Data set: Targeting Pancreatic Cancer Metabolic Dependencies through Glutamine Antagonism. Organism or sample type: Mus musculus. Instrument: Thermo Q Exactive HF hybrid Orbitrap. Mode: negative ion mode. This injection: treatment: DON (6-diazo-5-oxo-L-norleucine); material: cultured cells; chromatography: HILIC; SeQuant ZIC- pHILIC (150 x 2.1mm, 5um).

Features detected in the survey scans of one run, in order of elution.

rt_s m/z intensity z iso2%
940 254.9902 7.3e4 - -
940 330.8910 4.7e4 - -
941 96.9507 6.5e4 - -
941 128.0343 3.3e4 - -
943 121.8665 2.7e4 - -
944 133.0130 9.1e4 - -
944 80.9640 9.0e4 - -
944 154.9464 7.4e4 - -
944 96.9849 5.6e4 - -
944 226.9408 4.4e4 - -
946 254.9125 1.7e5 - -
946 96.9769 1.0e5 - -
946 175.0238 3.7e4 - -
946 286.0672 3.2e4 - -
947 176.9350 1.6e5 - -
947 304.0778 5.6e4 - -
947 314.8793 5.6e4 - -
947 121.8891 3.3e4 - -
948 126.9037 1.1e5 - -
948 236.9018 1.1e5 - -
948 311.1677 5.8e4 - -
948 339.1987 5.7e4 - -
948 235.9124 4.8e4 - -
948 78.9709 3.8e4 - -
948 121.8673 3.3e4 - -
950 134.8642 3.6e4 - -
951 294.8796 6.2e4 - -
951 87.0075 4.6e4 - -
951 78.9704 4.4e4 - -
951 121.9105 3.1e4 - -
952 116.9333 4.6e4 - -
952 336.8864 3.0e4 - -
952 175.9456 2.7e4 - -
952 236.9095 2.7e4 - -
954 194.9455 1.1e5 - -
954 205.0344 3.9e4 - -
954 162.9585 3.3e4 - -
954 174.9047 2.9e4 - -
956 390.1143 6.0e4 1 -
958 472.9753 8.0e4 - -
958 94.9623 7.9e4 - -
958 94.9958 7.8e4 - -
958 96.9414 4.1e4 - -
958 121.8872 3.5e4 - -
958 78.0186 3.2e4 - -
958 77.9684 3.1e4 - -
958 121.9081 2.7e4 - -
959 216.9275 9.7e4 - -
959 158.9428 6.2e4 - -
959 179.0551 5.1e4 - -
959 174.9035 2.9e4 - -
959 194.9048 2.8e4 - -
959 372.8564 2.7e4 - -
960 482.9594 4.5e4 - -
960 272.0880 4.2e4 - -
960 111.0292 3.6e4 - -
962 87.0075 9.7e4 - -
962 198.9170 7.3e4 - -
962 372.9695 3.6e4 - -
962 121.9096 3.4e4 - -
962 77.9967 3.4e4 - -
962 112.0107 3.3e4 - -
962 238.9093 2.8e4 - -
962 78.0081 2.6e4 - -
963 308.0565 6.9e4 - -
963 354.0424 5.3e4 - -
963 318.5102 3.5e4 - -
963 78.0196 3.2e4 - -
963 256.8947 2.6e4 - -
964 158.9431 6.8e4 - -
964 96.9855 5.8e4 - -
964 118.9502 5.3e4 - -
964 276.8943 4.6e4 - -
964 85.0283 4.4e4 - -
964 121.8658 3.4e4 - -
964 77.9970 3.3e4 - -
964 293.9962 3.1e4 - -
966 294.9925 1.4e5 - -
966 194.8678 1.2e5 - -
966 121.9099 3.5e4 - -
967 638.0288 6.2e4 1 -
967 96.9510 5.6e4 - -
967 121.8877 4.4e4 - -
967 230.5289 4.1e4 - -
967 167.0569 2.7e4 - -
968 77.9974 3.2e4 - -
970 110.9862 4.0e4 - -
971 330.9006 4.7e4 - -
971 147.0284 2.9e4 - -
972 134.8638 5.8e4 - -
972 422.0859 5.4e4 1 -
972 376.0988 3.4e4 - -
972 174.9369 3.4e4 - -
972 174.9874 2.7e4 - -
974 165.0184 8.3e4 - -
974 96.9858 5.2e4 - -
974 162.9592 4.7e4 - -
974 77.9964 2.7e4 - -
975 89.0415 8.6e4 - -
975 260.8914 4.1e4 - -
